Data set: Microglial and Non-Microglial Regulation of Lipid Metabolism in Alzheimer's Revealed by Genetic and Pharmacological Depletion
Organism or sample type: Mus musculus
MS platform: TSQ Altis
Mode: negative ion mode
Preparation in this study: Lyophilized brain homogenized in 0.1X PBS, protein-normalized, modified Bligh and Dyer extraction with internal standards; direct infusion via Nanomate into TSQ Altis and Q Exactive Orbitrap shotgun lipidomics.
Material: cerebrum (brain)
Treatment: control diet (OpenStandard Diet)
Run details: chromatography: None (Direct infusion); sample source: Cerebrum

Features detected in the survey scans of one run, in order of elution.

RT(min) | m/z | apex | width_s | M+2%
0.39 | 626.3 | 5.9e4 | 3 | -
0.39 | 855.4 | 5.8e4 | 10 | -
0.39 | 597.7 | 5.6e4 | 6 | -
0.39 | 632.9 | 5.3e4 | 10 | -
0.39 | 900.3 | 5.3e4 | 6 | -
0.39 | 946.8 | 5.2e4 | 3 | -
0.39 | 896.9 | 5.0e4 | 2 | -
0.39 | 929.9 | 4.7e4 | 5 | -
0.39 | 905.2 | 4.1e4 | 5 | -
0.40 | 779.1 | 1.3e5 | 6 | -
0.40 | 658.9 | 1.1e5 | 4 | -
0.40 | 919.6 | 8.4e4 | 5 | -
0.40 | 724.8 | 7.3e4 | 4 | -
0.40 | 591.9 | 7.2e4 | 5 | -
0.40 | 648.5 | 7.0e4 | 6 | -
0.40 | 906.0 | 6.1e4 | 3 | -
0.40 | 978.9 | 5.8e4 | 4 | -
0.40 | 926.3 | 4.4e4 | 5 | -
0.40 | 589.4 | 3.7e4 | 7 | -
0.41 | 730.9 | 9.8e4 | 5 | -
0.41 | 906.8 | 8.7e4 | 5 | -
0.41 | 801.4 | 8.4e4 | 7 | -
0.41 | 723.1 | 7.4e4 | 5 | -
0.41 | 799.6 | 7.2e4 | 9 | -
0.41 | 577.2 | 6.9e4 | 3 | -
0.41 | 984.7 | 6.7e4 | 3 | -
0.41 | 831.5 | 6.4e4 | 13 | -
0.41 | 594.5 | 6.4e4 | 6 | -
0.41 | 982.5 | 6.2e4 | 4 | -
0.41 | 896.2 | 5.4e4 | 3 | -
0.41 | 996.3 | 5.1e4 | 7 | -
0.41 | 963.8 | 4.9e4 | 4 | -
0.41 | 608.9 | 4.8e4 | 5 | -
0.41 | 614.2 | 4.6e4 | 4 | -
0.41 | 599.2 | 3.5e4 | 5 | -
0.42 | 739.0 | 1.1e5 | 4 | -
0.42 | 772.0 | 8.3e4 | 7 | -
0.42 | 635.5 | 7.8e4 | 4 | -
0.42 | 586.3 | 6.6e4 | 9 | -
0.42 | 818.3 | 5.4e4 | 4 | -
0.42 | 536.2 | 5.3e4 | 4 | -
0.42 | 916.6 | 4.9e4 | 8 | -
0.42 | 909.3 | 4.5e4 | 2 | -
0.42 | 959.2 | 3.2e4 | 5 | -
0.43 | 625.7 | 7.5e4 | 7 | -
0.43 | 876.7 | 7.3e4 | 5 | -
0.43 | 953.2 | 7.0e4 | 3 | -
0.43 | 714.8 | 6.7e4 | 4 | -
0.43 | 620.2 | 4.2e4 | 4 | -
0.43 | 971.9 | 3.7e4 | 2 | -
0.43 | 869.9 | 3.7e4 | 3 | -
0.43 | 682.6 | 9.3e4 | 6 | -
0.43 | 637.4 | 6.6e4 | 8 | -
0.43 | 933.0 | 5.3e4 | 7 | -
0.43 | 855.0 | 4.5e4 | 3 | -
0.44 | 524.7 | 1.5e5 | 8 | -
0.44 | 741.0 | 6.7e4 | 10 | -
0.44 | 935.9 | 5.7e4 | 8 | -
0.45 | 685.4 | 1.3e5 | 2 | -
0.45 | 574.6 | 1.1e5 | 4 | -
0.45 | 528.1 | 8.5e4 | 4 | -
0.45 | 941.5 | 6.9e4 | 7 | -
0.45 | 611.4 | 6.8e4 | 4 | -
0.45 | 919.2 | 5.5e4 | 4 | -
0.45 | 977.0 | 5.2e4 | 7 | -
0.46 | 552.7 | 1.2e5 | 4 | -
0.46 | 644.7 | 1.1e5 | 3 | -
0.46 | 794.1 | 8.7e4 | 4 | -
0.46 | 872.8 | 7.3e4 | 5 | -
0.47 | 874.5 | 1.1e5 | 2 | -
0.47 | 703.4 | 8.8e4 | 9 | -
0.47 | 971.2 | 6.5e4 | 3 | -
0.47 | 935.5 | 6.1e4 | 4 | -
0.49 | 646.0 | 9.5e4 | 4 | -
